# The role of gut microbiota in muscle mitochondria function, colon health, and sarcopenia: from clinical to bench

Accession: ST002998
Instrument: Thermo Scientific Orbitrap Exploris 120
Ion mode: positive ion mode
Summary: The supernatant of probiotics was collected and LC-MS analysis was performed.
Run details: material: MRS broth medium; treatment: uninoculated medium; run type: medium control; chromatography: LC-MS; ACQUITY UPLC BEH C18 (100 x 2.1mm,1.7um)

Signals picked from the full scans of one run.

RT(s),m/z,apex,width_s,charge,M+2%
13,668.1,6.6e5,2,-,-
17,610.1,3.8e6,4,-,-
17,973.7,8.7e5,2,-,-
17,1044.8,6.4e6,3,-,-
17,618.4,6.2e6,3,-,-
17,1176.9,6.1e6,3,-,-
17,592.4,4.7e6,5,-,-
17,605.9,4.3e6,4,-,-
17,1104.8,3.4e6,3,1,-
17,1106.8,2.9e6,3,-,-
17,1060.8,2.6e6,3,-,-
17,1150.9,2.1e6,3,-,-
17,1122.8,1.9e6,3,-,-
17,933.7,1.4e6,3,-,-
18,641.0,7.4e6,4,-,-
18,614.4,6.8e6,3,1,-
18,615.0,5.0e6,4,-,-
18,600.4,2.8e6,5,-,-
18,1178.9,1.7e6,2,-,-
18,1166.8,1.1e6,3,-,-
18,1194.9,1.1e6,2,-,-
19,606.4,7.9e6,5,-,-
19,680.9,7.9e6,3,-,-
19,636.9,7.6e6,3,-,-
19,621.0,7.0e6,4,-,-
19,536.3,5.8e6,3,-,-
19,538.4,5.6e6,2,-,-
19,656.5,3.6e6,5,-,-
19,309.3,2.7e6,3,-,-
19,702.5,7.9e6,3,-,-
19,753.1,5.7e6,2,1,-
19,759.5,5.5e6,4,-,-
19,772.5,4.6e6,4,-,-
19,670.5,3.8e6,5,-,-
19,715.1,2.9e6,3,-,-
19,760.0,2.7e6,4,-,-
19,81.9,1.4e6,7,-,-
20,724.5,7.8e6,4,1,-
20,539.4,7.0e6,3,-,-
20,562.4,6.9e6,3,-,-
20,756.5,6.5e6,3,-,-
20,768.2,6.3e6,3,-,-
20,930.6,6.2e6,5,1,-
20,518.4,6.1e6,4,1,-
20,1134.8,6.0e6,5,-,-
20,574.4,5.8e6,3,-,-
20,583.4,5.7e6,3,-,-
20,802.6,5.5e6,3,-,-
20,932.7,5.4e6,5,-,-
20,887.6,5.3e6,6,-,-
20,842.6,5.0e6,5,1,-
20,840.6,5.0e6,5,-,-
20,886.6,5.0e6,5,-,-
20,714.5,4.7e6,5,-,-
20,755.5,4.5e6,3,-,-
20,798.5,4.4e6,5,-,-
20,754.5,4.1e6,4,-,-
20,744.5,4.0e6,3,-,-
20,1020.7,4.0e6,5,-,-
20,704.0,3.9e6,3,-,-
20,818.6,3.8e6,5,-,-
20,746.5,3.8e6,4,-,-
20,700.9,3.6e6,4,-,-
20,700.5,3.5e6,3,-,-
20,606.9,3.1e6,5,-,-
20,548.4,2.9e6,6,-,-
20,796.6,2.9e6,4,-,-
20,91.8,2.5e6,3,-,-
20,773.1,2.4e6,4,-,-
20,769.5,7.9e6,3,-,-
20,586.7,7.7e6,4,-,-
20,791.5,7.5e6,3,1,-
20,922.6,7.2e6,3,-,-
20,724.2,7.0e6,3,1,-
20,923.1,7.0e6,3,1,-
20,879.6,6.9e6,3,-,-
20,747.5,6.8e6,3,-,-
20,768.5,6.8e6,3,-,-
20,900.6,6.5e6,3,-,-
20,858.1,6.4e6,2,-,-
20,967.2,6.3e6,3,1,-
20,814.0,6.1e6,3,-,-
20,1091.2,6.1e6,3,-,-
20,944.7,6.1e6,4,-,-
20,901.1,6.0e6,3,1,-
20,836.1,6.0e6,3,-,-
20,599.9,5.9e6,3,-,-
20,803.5,5.7e6,3,-,-
20,879.1,5.3e6,3,1,-
20,791.0,5.3e6,5,-,-
20,888.6,5.2e6,4,-,-
20,769.0,5.2e6,2,-,-
20,790.5,5.1e6,3,-,-
20,723.9,4.7e6,3,1,-
20,909.6,4.5e6,3,-,-
20,792.0,4.4e6,3,1,-
20,747.0,4.3e6,3,-,-
20,888.1,4.3e6,2,-,-
20,990.7,4.0e6,3,-,-
20,680.1,3.9e6,3,-,-
20,799.5,3.9e6,3,-,-
20,635.8,3.3e6,5,-,-
20,975.2,3.0e6,5,-,-
20,951.7,2.6e6,5,-,-
20,745.0,2.6e6,3,-,-
20,86.9,2.2e6,3,-,-
20,931.2,2.1e6,5,-,-
20,96.8,2.0e6,3,-,-
20,906.6,1.9e6,5,-,-
21,856.6,8.0e6,3,-,-
21,901.6,7.8e6,3,-,-
21,586.4,7.7e6,4,-,-
21,777.9,7.5e6,3,-,-
21,878.6,6.1e6,5,-,-
21,812.5,5.9e6,3,-,-
21,990.2,5.4e6,3,-,-
21,804.0,5.3e6,5,-,-
21,753.9,4.7e6,3,-,-
21,821.5,4.6e6,3,-,-
21,822.0,4.2e6,3,-,-
21,1113.8,3.5e6,3,-,-
21,836.2,3.4e6,2,-,-
21,587.1,3.3e6,3,-,-
21,844.1,3.2e6,3,-,-
21,807.6,2.8e6,3,-,-
21,596.4,2.5e6,3,-,-
21,744.1,1.7e6,5,-,-
23,377.2,6.4e6,4,-,-
23,1085.3,3.4e6,5,-,-
23,1062.7,3.0e6,7,-,-
23,1050.2,2.8e6,4,-,-
23,1084.8,2.7e6,5,-,-
23,983.7,2.7e6,3,1,-
23,1032.2,2.7e6,3,-,-
23,1027.7,2.6e6,4,-,-
23,1054.3,2.6e6,3,-,-
23,1006.2,2.5e6,5,-,-
23,1010.2,2.3e6,3,-,-
23,1076.3,2.2e6,5,-,-
23,984.2,2.1e6,4,-,-
23,1009.7,1.8e6,3,-,-
23,1031.7,1.8e6,3,-,-
23,1097.8,1.6e6,3,-,-
23,987.7,1.5e6,4,-,-
23,1119.8,1.4e6,4,-,-
23,1116.3,1.3e6,4,-,-
24,421.8,7.0e6,4,-,-
24,1041.7,4.6e6,12,-,-
24,1098.3,2.9e6,3,-,-
24,1028.2,2.4e6,3,-,-
24,1120.3,2.1e6,3,-,-
24,1072.8,2.1e6,3,-,-
24,1053.7,2.0e6,4,-,-
24,422.3,1.9e6,3,-,-
24,401.8,1.8e6,3,-,-
24,1094.3,1.7e6,3,-,-
24,357.2,1.6e6,3,-,-
24,477.3,1.5e6,3,-,-
24,132.1,1.3e6,3,-,-
24,183.1,1.9e6,3,-,-
24,379.7,1.8e6,3,-,-
24,428.2,1.2e6,3,-,-
25,487.8,5.5e6,6,-,-
25,171.1,2.9e6,3,-,-
26,1055.3,7.8e6,5,-,-
26,1076.8,6.4e6,6,-,-
26,1098.8,5.9e6,5,1,-
26,1086.3,5.0e6,5,-,-
26,1068.3,4.9e6,8,-,-
26,1120.8,4.8e6,7,1,-
26,1085.8,4.1e6,7,1,-
26,1042.3,4.1e6,4,-,-
26,846.6,3.6e6,7,-,-
26,1042.8,2.6e6,5,-,-
26,1106.8,2.2e6,5,-,-
26,803.6,7.1e6,6,-,-
26,1099.3,6.2e6,5,1,-
26,818.6,5.9e6,5,-,-
26,844.6,5.8e6,3,-,-
26,834.6,5.8e6,3,-,-
26,782.9,5.6e6,3,-,-
26,496.3,5.2e6,2,-,-
26,1112.3,5.1e6,4,-,-
26,790.6,4.9e6,2,-,-
26,805.6,4.6e6,3,-,-
26,848.1,4.6e6,3,-,-
26,1090.3,4.6e6,9,-,-
26,1142.8,4.5e6,3,-,-
26,1121.3,4.5e6,9,1,-
26,1143.3,3.9e6,5,-,-
26,1107.8,3.5e6,7,1,-
26,165.1,3.4e6,2,-,-
26,1064.8,3.3e6,3,-,-
26,811.6,3.1e6,2,-,-
26,1108.3,2.8e6,9,-,-
26,759.9,2.8e6,3,-,-
26,1111.8,2.4e6,6,-,-
26,814.1,2.3e6,3,-,-
26,787.9,2.0e6,6,-,-
27,865.6,7.6e6,11,-,-
